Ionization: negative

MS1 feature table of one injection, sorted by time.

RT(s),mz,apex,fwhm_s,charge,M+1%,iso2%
990,585.402,2.5e1,4,-,-,-
990,1179.837,1.8e1,4,-,-,-
990,797.576,1.5e1,3,-,-,-
990,223.796,1.5e1,5,-,-,-
991,549.461,3.2e1,7,-,-,-
991,977.685,1.4e1,4,-,-,-
991,321.214,1.6e1,3,-,-,-
992,614.461,6.0e1,10,-,-,-
992,1037.749,3.6e1,2,-,-,-
992,123.904,2.8e1,15,-,-,-
992,761.630,1.8e1,6,-,-,-
992,1106.780,1.3e1,5,-,-,-
992,931.698,5.2e1,14,-,-,-
992,719.523,2.9e1,7,-,-,-
992,120.995,2.1e1,4,-,-,-
993,699.513,5.7e1,6,-,-,-
993,510.340,4.8e1,4,-,-,-
993,794.396,1.8e1,3,-,-,-
993,125.902,1.7e1,3,-,-,-
993,733.460,1.2e1,2,-,-,-
993,829.610,1.2e1,4,-,-,-
993,806.624,1.6e1,4,-,-,-
994,845.618,5.0e1,3,-,-,-
994,134.865,4.7e1,16,-,-,-
994,614.163,4.2e1,5,-,-,-
994,1007.728,3.5e1,4,-,-,-
994,817.609,3.1e1,4,-,-,-
994,1178.826,1.4e1,6,-,-,-
994,1029.559,2.7e1,3,-,-,-
994,947.676,2.1e1,3,-,-,-
995,714.500,4.2e1,3,-,-,-
995,578.175,3.4e1,4,-,-,-
995,1020.716,2.7e1,7,-,-,-
995,1049.778,2.6e1,4,-,-,-
995,349.235,2.2e1,9,-,-,-
995,899.675,5.3e1,19,-,-,-
995,927.678,3.8e1,4,-,-,-
995,144.922,3.5e1,25,-,-,-
995,581.423,1.8e1,7,-,-,-
995,125.926,1.8e1,4,-,-,-
996,957.713,4.3e1,5,-,-,-
996,1078.794,3.2e1,4,-,-,-
996,1006.731,2.7e1,9,-,-,-
996,728.510,2.1e1,6,-,-,-
996,781.616,1.8e1,3,-,-,-
996,1047.732,1.8e1,3,-,-,-
996,1105.813,1.8e1,10,-,-,-
996,971.690,1.8e1,5,-,-,-
996,875.682,4.2e1,5,-,-,-
996,671.518,3.7e1,5,-,-,-
996,943.696,3.7e1,12,-,-,-
996,808.378,3.1e1,4,-,-,-
996,592.220,3.1e1,3,-,-,-
996,527.426,2.7e1,4,-,-,-
996,956.714,2.3e1,3,-,-,-
997,1050.773,3.8e1,4,-,-,-
997,926.695,3.2e1,8,-,-,-
997,810.376,2.9e1,7,-,-,-
997,905.662,2.7e1,6,-,-,-
997,939.699,2.2e1,4,-,-,-
997,698.514,6.0e1,9,-,-,-
997,913.674,4.2e1,4,-,-,-
997,1019.709,3.5e1,6,-,-,-
997,135.898,2.8e1,5,-,-,-
997,325.182,2.3e1,5,-,-,-
998,886.665,6.0e1,6,-,-,-
998,845.604,5.0e1,7,1,75,-
998,221.838,4.6e1,5,-,-,-
998,466.334,3.7e1,9,-,-,-
998,958.730,3.3e1,6,-,-,-
998,1031.703,2.1e1,6,-,-,-
998,483.354,1.7e1,5,-,-,-
998,967.690,1.6e1,4,-,-,-
998,200.858,5.0e1,8,-,-,-
998,527.435,3.8e1,14,-,-,-
998,795.607,3.3e1,6,1,58,-
998,1033.736,3.1e1,2,-,-,-
998,923.665,2.8e1,3,1,65,-
998,201.799,2.1e1,6,-,-,-
998,599.460,1.7e1,4,-,-,-
999,466.343,4.2e1,3,-,-,-
999,714.483,3.8e1,3,-,-,-
999,293.176,2.5e1,5,-,-,-
999,1093.777,2.4e1,3,-,-,-
999,395.262,2.0e1,3,-,-,-
999,1098.778,1.8e1,7,-,-,-
1000,900.676,4.6e1,6,-,-,-
1000,627.443,4.4e1,6,-,-,-
1000,884.658,3.8e1,11,-,-,-
1000,935.679,3.0e1,4,-,-,-
1000,1095.802,2.3e1,3,-,-,-
1000,882.624,3.4e1,5,-,-,-
1000,449.326,1.7e1,4,-,-,-
1000,321.215,1.6e1,5,-,-,-
1001,719.551,3.1e1,5,-,-,-
1001,791.606,2.2e1,6,-,-,-
1001,781.647,1.9e1,4,-,-,-
1001,539.406,1.3e1,3,-,-,-
1001,219.846,5.6e1,11,-,-,-
1001,933.671,4.2e1,8,-,-,-
1001,1005.713,3.7e1,8,-,-,-
1001,727.514,3.0e1,4,-,-,-
1001,249.149,2.7e1,7,-,-,-
1001,1009.764,2.7e1,5,-,-,-
1001,1180.862,2.1e1,4,-,-,-
1001,911.693,2.1e1,7,-,-,-
1001,947.661,2.0e1,3,-,-,-
1001,1006.698,2.0e1,5,-,-,-
1001,1092.717,1.4e1,3,-,-,-
1002,698.499,5.0e1,4,-,-,-
1002,656.502,4.0e1,6,-,-,-
1002,939.685,3.0e1,4,-,-,-
1002,528.443,1.5e1,6,-,-,-
1002,1077.775,5.7e1,11,-,-,-
1002,872.648,3.6e1,5,-,-,-
1002,1098.756,2.0e1,5,-,-,-
1002,178.839,1.6e1,5,-,-,-
1003,681.507,4.2e1,6,-,-,-
1003,935.661,3.1e1,5,-,-,-
1003,1038.763,2.5e1,5,-,-,-
1003,325.191,2.4e1,5,-,-,-
1003,293.177,2.3e1,6,-,-,-
1003,479.337,5.4e1,13,-,-,-
1003,134.862,4.2e1,5,-,-,-
1003,795.607,3.7e1,6,-,-,-
1003,790.570,3.6e1,3,-,-,-
1003,860.640,3.3e1,3,-,-,-
1003,1051.762,2.5e1,12,-,-,-
1003,1080.769,2.4e1,3,-,-,-
1003,796.574,1.9e1,4,-,-,-
1003,123.902,1.8e1,5,-,-,-
1004,1021.740,5.1e1,17,-,-,-
1004,136.989,4.5e1,4,-,-,-
1004,737.574,1.9e1,9,-,-,-
1004,712.504,4.1e1,4,-,-,-
1004,890.689,3.5e1,6,-,-,-
1004,956.708,2.5e1,5,-,-,-
1005,1037.777,5.2e1,15,-,-,-
1005,1021.723,4.5e1,4,-,-,-
1005,949.662,3.5e1,3,-,-,-
1005,779.606,2.6e1,4,-,-,-
1005,947.677,2.4e1,4,-,-,-
1005,1121.843,2.2e1,3,-,-,-
1005,561.204,1.8e1,5,-,-,-
1005,485.286,4.5e1,12,-,-,-
1005,681.521,4.0e1,4,-,-,-
1005,325.180,2.9e1,6,-,-,-
1005,798.608,1.7e1,7,-,-,-
1006,816.610,4.8e1,12,-,-,-
1006,686.498,3.9e1,8,-,-,-
1006,482.333,3.0e1,7,-,-,-
1006,897.649,2.7e1,7,-,-,-
1006,1017.732,2.0e1,4,-,-,-
1006,797.584,2.4e1,4,-,-,-
1007,943.710,4.9e1,7,-,-,-
1007,955.713,3.6e1,4,-,-,-
1007,860.631,2.7e1,3,-,-,-
1007,909.698,2.2e1,6,-,-,-
1007,958.717,4.5e1,12,-,-,-
1007,912.685,2.1e1,5,-,-,-
1007,739.509,1.8e1,6,-,-,-
1008,200.858,4.6e1,6,-,-,-
1008,1061.776,2.2e1,5,-,-,-
1008,1039.749,1.7e1,12,-,-,-
1008,118.902,1.7e1,5,-,-,-
1008,881.645,5.8e1,20,-,-,-
1008,199.808,5.2e1,3,-,-,-
1008,833.607,3.3e1,6,-,-,-
1008,867.658,2.2e1,4,-,-,-
1009,568.434,3.6e1,4,-,-,-
1009,875.685,4.9e1,6,-,-,-
1009,453.331,4.5e1,9,-,-,-
1009,727.502,3.6e1,3,-,-,-
1009,135.897,2.6e1,5,-,-,-
1009,1123.807,2.5e1,4,-,-,-
1009,1095.791,2.4e1,5,-,-,-
1010,541.424,5.7e1,7,-,-,-
1010,978.700,3.4e1,6,-,-,-
1010,234.815,1.3e1,5,-,-,-
1010,900.665,5.9e1,5,-,-,-
1010,1066.783,5.2e1,9,-,-,-
1010,725.535,4.5e1,9,-,-,-
1010,1050.757,4.3e1,5,-,-,-
1010,945.685,3.9e1,3,-,-,-
1010,971.729,1.8e1,7,-,-,-
1010,707.571,1.7e1,4,-,-,-
1011,874.681,5.6e1,4,-,-,-
1011,939.672,4.4e1,5,-,-,-
1011,641.441,4.2e1,5,-,-,-
1011,797.595,4.2e1,4,-,-,-
1011,945.701,4.0e1,4,-,-,-
1011,569.435,3.2e1,5,-,-,-
1011,1093.777,2.7e1,9,-,-,-
1011,1133.819,2.6e1,6,-,-,-
1011,966.688,1.7e1,3,-,-,-
1011,1180.849,1.7e1,4,-,-,-
1011,795.615,5.7e1,7,-,-,-
1011,805.616,4.8e1,8,-,-,-
1011,574.437,4.3e1,6,-,-,-
1011,1163.799,2.0e1,3,-,-,-
